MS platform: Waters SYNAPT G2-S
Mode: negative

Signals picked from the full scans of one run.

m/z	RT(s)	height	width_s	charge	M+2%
270.110	110	1.4e3	6	-	-
419.029	110	1.2e3	7	-	-
337.056	110	9.9e2	6	-	-
391.084	110	4.1e2	9	-	-
291.019	112	3.3e3	7	-	-
194.046	112	3.2e3	8	-	-
335.044	112	2.5e3	8	-	-
264.091	112	2.2e3	10	-	-
449.042	112	1.5e3	6	-	-
366.124	112	1.0e3	5	-	-
272.024	112	1.0e3	5	-	-
395.030	113	4.6e3	5	1	-
266.067	113	3.5e3	5	-	-
332.045	113	2.8e3	4	-	-
214.966	113	2.2e3	4	-	-
124.007	113	1.7e3	14	-	-
260.060	113	6.4e2	8	-	-
319.014	113	4.9e2	8	-	-
303.019	114	2.5e3	4	-	-
278.070	114	2.1e3	13	-	-
283.987	114	2.0e3	5	-	-
321.065	114	8.4e2	8	-	-
252.980	114	7.2e2	6	-	-
281.081	114	6.9e2	5	-	-
367.068	114	6.6e2	10	-	-
633.114	114	4.1e2	6	-	-
123.008	115	4.5e3	3	-	-
407.066	115	4.1e3	4	1	-
137.024	115	4.1e3	5	-	-
415.089	115	4.1e3	4	-	-
227.104	115	3.1e3	5	-	-
287.023	115	2.6e3	3	-	-
216.088	115	2.1e3	8	-	-
243.135	115	1.4e3	7	-	-
545.061	115	9.0e2	6	-	-
529.066	115	7.8e2	6	-	-
210.078	115	6.3e2	11	-	-
308.117	116	3.6e3	5	-	-
284.125	116	2.7e3	6	-	-
233.988	116	1.8e3	5	-	-
267.098	116	1.5e3	5	-	-
280.086	116	1.4e3	7	-	-
202.108	116	1.3e3	5	-	-
421.045	116	1.2e3	5	-	-
359.092	116	1.1e3	8	-	-
204.069	116	9.0e2	6	-	-
455.069	117	3.8e3	3	-	-
268.944	117	2.6e3	3	-	-
284.027	118	3.6e3	3	-	-
234.078	118	2.2e3	8	-	-
609.147	118	1.8e3	12	-	-
264.090	118	1.7e3	5	-	-
389.091	118	1.3e3	4	-	-
380.095	118	1.2e3	3	-	-
193.035	119	3.4e3	6	-	-
218.996	119	3.2e3	4	-	-
593.153	119	2.6e3	4	-	-
395.030	119	2.0e3	5	-	-
333.119	119	1.9e3	5	-	-
471.161	119	1.4e3	4	-	-
389.145	119	1.0e3	8	-	-
317.125	119	7.9e2	5	-	-
363.131	119	6.4e2	9	-	-
283.130	119	6.0e2	8	-	-
175.097	120	4.1e3	6	-	-
361.114	120	3.4e3	4	-	-
244.976	120	2.9e3	6	-	-
429.104	120	2.8e3	5	-	-
162.023	120	2.6e3	6	-	-
197.046	120	2.0e3	5	-	-
509.041	120	1.8e3	6	-	-
419.192	120	1.7e3	6	-	-
403.198	120	1.7e3	7	-	-
128.035	120	1.5e3	7	-	-
277.003	120	1.4e3	6	-	-
165.019	120	1.2e3	8	-	-
136.040	120	1.1e3	5	-	-
215.092	120	9.8e2	9	-	-
143.071	120	9.0e2	7	-	-
215.997	121	4.4e3	5	-	-
301.056	121	4.3e3	7	-	-
337.151	121	3.4e3	6	-	-
417.176	121	2.8e3	6	1	-
234.974	121	2.3e3	5	-	-
355.107	121	2.1e3	8	-	-
121.029	121	2.0e3	7	-	-
209.030	121	1.7e3	8	-	-
318.110	121	1.7e3	4	-	-
357.080	121	1.4e3	13	-	-
377.146	121	1.2e3	7	-	-
348.113	121	1.2e3	7	-	-
150.056	121	1.2e3	4	-	-
276.091	121	9.1e2	8	-	-
295.130	121	8.3e2	14	-	-
372.131	121	8.1e2	8	-	-
301.130	121	8.0e2	9	-	-
385.076	121	6.7e2	10	-	-
111.008	121	6.5e2	13	-	-
304.086	121	6.4e2	6	-	-
177.056	121	6.3e2	5	-	-
213.077	121	6.2e2	7	-	-
375.131	121	5.7e2	6	-	-
222.077	123	4.3e3	6	-	-
389.182	123	2.8e3	7	-	-
457.183	123	2.7e3	7	-	-
431.156	123	1.3e3	6	-	-
607.132	123	1.2e3	6	-	-
445.078	123	1.2e3	6	-	-
219.124	123	1.1e3	6	-	-
178.984	123	9.8e2	8	-	-
379.161	123	7.2e2	13	-	-
103.003	123	7.0e2	15	-	-
715.235	123	4.8e2	8	-	-
190.054	124	4.3e3	5	-	-
365.145	124	3.2e3	6	-	-
307.086	124	2.3e3	3	-	-
325.094	124	1.9e3	4	-	-
228.088	124	1.7e3	8	-	-
290.034	124	1.4e3	7	-	-
589.163	124	1.0e3	7	-	-
261.045	124	9.8e2	9	-	-
207.066	124	8.7e2	7	-	-
632.187	124	8.2e2	8	-	-
161.025	124	5.6e2	8	-	-
179.071	124	4.2e2	10	-	-
292.086	125	4.6e3	5	-	-
195.066	125	3.8e3	4	-	-
149.061	125	3.8e3	4	-	-
229.018	125	3.3e3	4	-	-
256.976	125	2.5e3	4	-	-
338.092	125	2.1e3	4	-	-
216.087	125	2.0e3	6	-	-
253.072	125	1.7e3	6	-	-
289.002	125	1.7e3	7	-	-
290.070	125	1.7e3	5	-	-
356.099	125	1.4e3	5	-	-
209.045	125	1.0e3	6	-	-
211.061	125	8.3e2	12	-	-
173.334	125	5.4e2	6	-	-
173.321	125	4.6e2	4	-	-
191.035	126	3.0e3	3	-	-
323.081	126	2.6e3	3	-	-
387.130	126	2.3e3	6	-	-
368.971	126	1.8e3	4	-	-
515.087	126	1.8e3	4	-	-
291.018	126	1.6e3	7	-	-
173.344	126	7.9e2	5	-	-
289.167	126	6.5e2	11	-	-
321.118	126	5.6e2	6	-	-
525.036	126	4.4e2	5	-	-
631.174	126	3.8e2	13	-	-
113.060	127	4.6e3	3	-	-
383.098	127	3.2e3	6	-	-
364.017	127	3.1e3	3	-	-
363.166	127	2.3e3	5	-	-
332.081	127	2.1e3	4	-	-
114.092	127	2.1e3	3	-	-
413.146	127	1.6e3	10	-	-
260.024	127	1.6e3	5	-	-
327.072	127	1.6e3	10	-	-
244.029	127	1.5e3	3	-	-
258.134	127	1.4e3	7	-	-
339.156	127	1.4e3	4	-	-
200.092	127	9.9e2	6	-	-
420.192	127	9.3e2	4	-	-
345.117	127	7.1e2	8	-	-
218.012	127	6.8e2	11	-	-
305.124	127	6.2e2	10	-	-
349.151	127	4.1e2	15	-	-
167.035	128	4.0e3	7	-	-
176.002	128	3.2e3	4	-	-
214.108	128	2.6e3	10	-	-
391.124	128	2.6e3	4	-	-
335.135	128	2.5e3	6	-	-
317.034	128	1.7e3	11	-	-
189.113	128	1.7e3	8	-	-
108.021	128	9.9e2	6	-	-
369.083	128	8.8e2	5	-	-
334.097	128	7.2e2	9	-	-
152.011	128	6.5e2	7	-	-
821.290	128	5.4e2	4	-	-
349.060	128	5.2e2	5	-	-
594.150	129	3.6e3	3	1	-
348.130	129	2.8e3	7	-	-
315.018	129	2.7e3	4	-	-
274.986	129	2.6e3	4	-	-
123.045	129	1.4e3	5	-	-
245.487	129	1.3e3	4	-	-
311.072	129	9.8e2	9	-	-
259.119	129	8.4e2	10	-	-
351.165	129	6.7e2	8	-	-
395.030	129	5.4e2	7	-	-
694.118	129	4.7e2	7	-	-
241.119	130	4.4e3	6	-	-
405.212	130	4.3e3	4	-	-
178.087	130	2.6e3	4	-	-
137.060	130	2.3e3	6	-	-
245.495	130	1.4e3	11	-	-
245.557	130	1.3e3	6	-	-
290.107	130	1.1e3	9	-	-
282.968	130	9.8e2	4	-	-
245.453	130	9.0e2	6	-	-
173.082	130	6.8e2	10	-	-
449.022	130	5.1e2	7	-	-
457.181	131	4.3e3	4	1	-
415.161	131	2.9e3	8	-	-
125.024	131	2.7e3	7	-	-
181.050	131	2.5e3	6	-	-
499.000	131	1.0e3	6	-	-
267.135	131	7.5e2	5	-	-
201.023	131	6.0e2	5	-	-
285.135	131	3.6e2	12	-	-
677.172	131	3.6e2	9	-	-
188.093	132	4.2e3	5	-	-
709.110	132	2.9e3	4	-	-
307.086	132	2.8e3	4	-	-
287.057	132	1.7e3	6	-	-
320.118	132	1.3e3	5	-	-
495.978	132	1.2e3	5	-	-
107.050	132	1.1e3	12	-	-
720.157	132	6.4e2	5	-	-
123.008	132	5.5e2	5	-	-
314.036	132	4.9e2	7	-	-
689.149	132	3.6e2	5	-	-
301.038	134	3.4e3	4	-	-
480.005	134	2.9e3	8	-	-
363.166	134	2.8e3	6	1	-
662.120	134	1.8e3	10	-	-
458.023	134	1.7e3	8	-	-
212.449	134	1.3e3	6	-	-
647.174	134	1.1e3	5	-	-
287.999	134	5.6e2	7	-	-
212.356	134	5.1e2	9	-	-
402.186	134	4.7e2	6	-	-
193.035	135	3.7e3	6	-	-
402.160	135	3.6e3	5	1	-
389.182	135	2.8e3	6	-	-
462.968	135	2.5e3	5	1	-
291.959	135	2.2e3	7	-	-
327.109	135	2.1e3	10	1	-
465.989	135	1.4e3	5	-	-
630.188	135	1.2e3	9	-	-
628.172	135	1.0e3	9	-	-
212.411	135	9.1e2	5	-	-
212.428	135	9.0e2	8	-	-
304.049	135	6.7e2	8	-	-
289.002	135	5.8e2	5	-	-
431.193	136	4.1e3	5	-	-
261.124	136	1.3e3	8	-	-
212.420	136	1.0e3	5	-	-
212.386	136	6.9e2	8	-	-
212.342	136	6.0e2	7	-	-
306.138	136	4.9e2	8	-	-
229.117	136	3.4e2	8	-	-
335.135	137	1.6e3	6	-	-
270.008	137	1.4e3	19	-	-
566.247	137	1.1e3	8	-	-
239.057	137	1.0e3	7	-	-
343.102	137	1.0e3	6	-	-
187.007	137	9.3e2	10	-	-
212.403	137	8.5e2	5	-	-
272.991	137	8.1e2	26	-	-
149.060	137	5.9e2	5	-	-
120.045	137	5.7e2	7	-	-
254.103	138	4.1e3	3	-	-
167.035	138	3.9e3	4	-	-
618.206	138	3.6e3	3	-	-
162.056	138	3.0e3	6	-	-
294.101	138	2.7e3	5	-	-
636.154	138	2.0e3	3	-	-
639.230	138	1.3e3	4	-	-
103.003	138	6.2e2	5	-	-
152.035	138	6.0e2	7	-	-
207.066	138	5.3e2	10	-	-
157.014	138	4.7e2	19	-	-
129.019	138	4.5e2	4	-	-
263.023	139	4.6e3	3	-	-
594.164	139	3.0e3	3	-	-
318.102	139	2.4e3	4	-	-
248.096	139	2.1e3	4	-	-
329.088	139	1.3e3	5	-	-
215.092	139	1.1e3	5	-	-
228.124	139	8.7e2	8	-	-
260.114	139	7.9e2	10	-	-
334.133	139	7.2e2	9	-	-
417.177	140	3.0e3	8	1	-
405.215	140	2.6e3	8	1	-
614.192	140	1.7e3	7	-	-
681.129	140	1.0e3	7	-	-
513.070	140	7.9e2	13	-	-
240.981	140	6.0e2	9	-	-
431.156	140	3.4e2	11	-	-
321.155	141	3.5e3	7	-	-
289.039	141	2.8e3	11	-	-
349.061	141	2.3e3	4	-	-
461.074	141	2.2e3	5	-	-
281.101	141	2.0e3	6	-	-
153.019	141	2.0e3	6	-	-
330.066	141	1.9e3	4	-	-
297.062	141	1.8e3	4	-	-
376.143	141	1.6e3	4	-	-
378.160	141	1.4e3	11	-	-
121.029	141	8.9e2	8	-	-
330.099	141	7.4e2	5	-	-
329.125	141	7.4e2	6	-	-
375.166	141	6.6e2	8	-	-
370.069	142	3.7e3	5	-	-
261.044	142	2.9e3	4	-	-
609.147	142	2.1e3	5	-	-
290.107	142	1.7e3	8	1	-
352.144	142	1.7e3	4	-	-
181.014	142	1.2e3	5	-	-
227.129	142	9.2e2	11	-	-
274.075	142	8.5e2	11	-	-
367.103	142	7.9e2	8	-	-
226.018	142	5.5e2	19	-	-
317.034	142	5.2e2	6	-	-
443.192	142	4.4e2	22	-	-
278.999	142	4.1e2	7	-	-
595.131	143	3.1e3	6	1	-
169.087	143	2.5e3	4	-	-
270.992	143	1.9e3	9	-	-
524.187	143	1.6e3	6	-	-
389.183	143	1.5e3	5	-	-
365.182	143	1.4e3	6	-	-
285.134	143	1.4e3	9	-	-
274.003	143	1.4e3	12	-	-
331.140	143	1.3e3	6	-	-
351.130	143	8.6e2	9	-	-
621.111	143	8.3e2	11	-	-
427.070	143	7.8e2	15	-	-
209.083	143	4.9e2	7	-	-
507.154	143	3.9e2	11	-	-
483.097	145	4.3e3	6	1	-
537.162	145	2.3e3	6	-	-
211.061	145	1.9e3	7	-	-
625.142	145	1.9e3	6	-	-
162.023	145	1.7e3	6	-	-
157.051	145	1.7e3	4	-	-
306.100	145	1.4e3	5	-	-
113.060	145	1.3e3	4	-	-
228.088	145	9.1e2	7	-	-
261.135	145	8.4e2	11	-	-
383.140	145	7.6e2	6	-	-
457.173	145	6.4e2	7	-	-
313.165	145	5.2e2	5	-	-
375.129	145	5.2e2	9	-	-
230.013	145	4.6e2	13	-	-
124.007	145	4.6e2	30	-	-
289.072	145	2.7e2	9	-	-
259.028	146	4.5e3	5	-	-
565.120	146	2.8e3	6	-	-
203.128	146	2.7e3	4	-	-
361.114	146	2.2e3	6	-	-
258.134	146	1.7e3	12	-	-
252.088	146	1.4e3	9	-	-
399.040	146	1.3e3	9	-	-
199.097	146	1.2e3	8	-	-
245.139	146	9.5e2	8	-	-
191.019	146	8.9e2	32	-	-
269.045	146	6.6e2	6	-	-
167.071	146	6.1e2	19	-	-
433.208	146	6.0e2	24	-	-
511.055	146	5.8e2	19	-	-
204.069	146	4.3e2	7	-	-
348.114	146	3.4e2	14	-	-
343.140	146	3.2e2	10	-	-
291.017	146	2.9e2	7	-	-
279.018	147	3.8e3	5	-	-
171.102	147	1.9e3	5	-	-
135.045	147	1.6e3	19	-	-
177.055	147	1.3e3	3	-	-
333.154	147	1.2e3	7	-	-
403.124	147	9.7e2	4	-	-
369.081	147	7.0e2	11	-	-
223.062	147	6.8e2	10	-	-
345.117	147	4.6e2	22	-	-
215.129	147	4.2e2	6	-	-
527.049	147	3.2e2	5	-	-
431.192	148	1.8e3	4	-	-
651.121	148	1.4e3	5	-	-
239.997	148	1.4e3	10	-	-
401.147	148	1.3e3	14	-	-
389.145	148	1.2e3	5	-	-
276.090	148	1.1e3	8	-	-
415.126	148	9.9e2	3	-	-
323.026	148	8.5e2	3	-	-
239.071	148	5.9e2	15	-	-
302.034	148	5.9e2	15	-	-
374.126	148	4.3e2	17	-	-
427.199	148	4.1e2	15	-	-
247.028	148	3.9e2	9	-	-
331.176	148	3.5e2	23	-	-
411.128	148	3.2e2	9	-	-
170.082	149	3.3e3	4	-	-
537.198	149	2.7e3	5	1	-
228.124	149	1.6e3	5	-	-
242.103	149	1.4e3	5	-	-
513.107	149	9.8e2	4	-	-
429.213	149	9.3e2	6	-	-
